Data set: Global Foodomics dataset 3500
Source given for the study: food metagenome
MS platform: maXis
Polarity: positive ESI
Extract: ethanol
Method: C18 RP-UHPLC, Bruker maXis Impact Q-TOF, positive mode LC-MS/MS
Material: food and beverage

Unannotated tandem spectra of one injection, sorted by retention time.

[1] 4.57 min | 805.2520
334.060(4) 467.164(5) 644.014(6) 743.258(9) 744.258(6) 745.220(6) 805.255(100)

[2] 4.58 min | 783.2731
163.074(4) 167.033(5) 175.038(11) 207.064(100) 208.065(21) 303.084(4)

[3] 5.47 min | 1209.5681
135.005(8) 171.059(6) 231.087(6) 331.093(6) 507.133(45) 508.130(7) 525.141(7) 725.423(15) 726.416(6) 1209.565(100)

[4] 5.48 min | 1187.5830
111.046(14) 129.057(8) 147.063(5) 153.055(34) 171.064(18) 213.073(6) 231.084(100) 232.086(10) 437.341(11) 455.353(6)

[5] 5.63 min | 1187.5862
111.046(32) 135.003(8) 153.054(18) 171.065(54) 231.084(100) 419.336(8) 437.341(20) 438.342(9) 455.349(17) 613.371(11)

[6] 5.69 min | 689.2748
111.048(7) 135.004(7) 353.169(16) 354.170(8) 359.092(100) 360.098(14) 438.343(5) 622.025(8) 689.275(79)

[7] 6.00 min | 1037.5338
111.046(37) 171.065(33) 231.084(63) 331.063(52) 421.346(49) 439.355(22) 727.437(44) 728.441(16) 1035.514(100) 1037.522(15)

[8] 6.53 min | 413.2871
119.087(15) 139.076(5) 413.287(100)

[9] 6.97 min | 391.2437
391.243(100)

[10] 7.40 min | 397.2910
107.088(4) 135.003(5) 311.296(6) 379.307(7) 381.310(4) 397.290(100)

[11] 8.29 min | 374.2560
95.088(13) 109.103(8) 131.002(52) 149.012(39) 197.118(17) 319.193(67) 320.196(12) 337.203(100) 338.207(16) 355.214(11)

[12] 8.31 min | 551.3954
131.004(24) 149.011(21) 197.117(41) 206.123(31) 243.142(19) 319.193(47) 337.204(100) 355.213(19) 374.256(88) 374.758(40)

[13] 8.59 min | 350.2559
112.030(22) 131.002(84) 149.011(41) 223.046(31) 231.142(20) 295.191(63) 296.195(20) 313.203(94) 331.214(100) 332.215(25)

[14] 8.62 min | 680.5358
350.256(12) 350.758(5) 353.265(100) 354.268(13)

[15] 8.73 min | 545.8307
379.281(56) 545.829(100)

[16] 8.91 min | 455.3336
455.331(100)

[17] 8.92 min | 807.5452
184.072(100) 626.582(10) 627.583(8) 750.580(16) 751.591(7) 807.546(20)

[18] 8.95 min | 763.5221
184.072(100) 185.075(6) 577.517(15) 760.572(5) 763.521(42)

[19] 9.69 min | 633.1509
223.064(7) 223.096(3) 283.264(3) 300.060(3) 355.067(4) 356.068(5) 357.068(6) 358.063(3) 631.481(3) 633.150(100)

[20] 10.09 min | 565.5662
281.296(15) 282.276(100) 283.280(24) 299.301(24) 309.326(19) 310.310(77) 311.312(16) 327.335(22) 563.375(7) 565.566(7)

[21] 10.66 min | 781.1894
206.017(4) 223.062(4) 299.059(4) 301.055(3) 355.067(7) 356.067(4) 357.069(6) 359.028(4) 371.102(4) 781.187(100)

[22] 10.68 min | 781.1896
184.072(5) 223.064(3) 299.062(4) 300.062(3) 301.058(4) 355.067(9) 356.069(5) 357.064(7) 359.029(3) 781.189(100)

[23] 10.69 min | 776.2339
184.072(31) 223.063(49) 281.049(31) 285.008(33) 299.059(50) 355.068(100) 356.068(48) 357.064(34) 359.028(33) 429.087(32)

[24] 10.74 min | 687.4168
123.044(6) 181.085(6) 190.899(10) 197.082(10) 325.156(7) 327.137(5) 685.440(33) 685.553(7) 687.417(100)

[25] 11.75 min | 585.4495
123.042(7) 137.056(7) 195.099(7) 209.077(8) 237.107(9) 267.121(6) 519.262(5) 529.387(8) 582.284(6) 585.450(100)

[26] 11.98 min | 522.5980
123.043(9) 132.989(5) 193.080(4) 209.074(6) 221.112(4) 223.093(6) 237.107(5) 307.147(5) 520.263(4) 522.597(100)

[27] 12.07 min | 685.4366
683.438(1) 685.436(100)

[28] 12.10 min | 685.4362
685.436(100)

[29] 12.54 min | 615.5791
123.042(2) 179.068(2) 181.081(2) 217.102(2) 253.102(2) 307.151(2) 313.158(2) 341.158(2) 613.316(3) 615.579(100)

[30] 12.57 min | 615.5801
123.041(3) 177.088(2) 181.088(1) 251.124(2) 310.137(1) 341.155(2) 613.315(1) 613.508(1) 613.553(2) 615.580(100)

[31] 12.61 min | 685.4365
158.966(6) 175.031(4) 177.083(4) 197.079(5) 209.076(4) 226.954(5) 323.150(4) 369.149(5) 683.446(10) 685.436(100)

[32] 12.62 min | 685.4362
123.040(6) 158.964(4) 197.076(5) 211.086(4) 223.090(5) 237.106(4) 311.146(5) 683.518(4) 683.633(8) 685.437(100)

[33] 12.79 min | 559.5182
123.042(12) 137.056(6) 181.081(6) 195.096(8) 267.114(6) 295.151(6) 557.363(8) 557.430(9) 557.480(8) 559.517(100)

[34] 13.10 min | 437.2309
193.079(8) 209.079(10) 223.094(7) 237.108(10) 265.101(7) 351.174(6) 371.154(7) 379.211(6) 435.218(22) 437.234(100)

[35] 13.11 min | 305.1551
80.955(2) 245.073(3) 303.139(11) 305.155(100)

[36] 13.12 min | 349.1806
158.965(3) 293.140(4) 347.165(12) 349.181(100)

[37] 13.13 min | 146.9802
62.936(94) 64.934(100) 103.957(28) 105.956(19) 121.967(80) 122.969(4) 123.966(60) 131.962(31) 133.959(31)

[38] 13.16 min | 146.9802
62.936(90) 64.934(100) 103.958(19) 105.956(22) 121.967(71) 123.965(67) 131.962(36) 133.961(36)

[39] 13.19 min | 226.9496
90.980(100) 128.142(8) 148.086(37) 149.080(12) 158.964(11) 159.093(11) 172.087(8) 184.206(21) 189.114(18) 213.110(9)

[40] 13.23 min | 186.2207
98.964(27) 100.960(8) 114.958(15) 115.965(10) 116.973(100) 117.979(8) 118.968(35) 126.968(39) 128.963(24) 148.961(16)

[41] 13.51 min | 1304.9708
622.038(6) 683.958(14) 685.956(10) 701.964(100) 702.964(18) 703.960(56) 704.953(8) 711.956(23) 713.960(5) 1304.966(24)

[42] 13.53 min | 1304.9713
683.952(26) 684.953(7) 685.955(14) 701.961(100) 702.964(20) 703.962(39) 704.982(8) 711.960(22) 713.957(11) 1304.969(26)

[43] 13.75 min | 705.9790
226.953(6) 602.018(9) 622.024(16) 644.009(100) 645.012(13) 705.981(21)

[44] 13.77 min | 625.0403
477.988(5) 540.006(12) 622.029(100) 623.032(17)

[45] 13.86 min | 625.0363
477.989(4) 540.006(11) 622.029(100) 623.031(18)

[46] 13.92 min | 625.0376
477.988(4) 540.005(12) 622.029(100) 623.032(17)

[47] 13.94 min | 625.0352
477.989(4) 540.006(12) 622.029(100) 623.032(18)
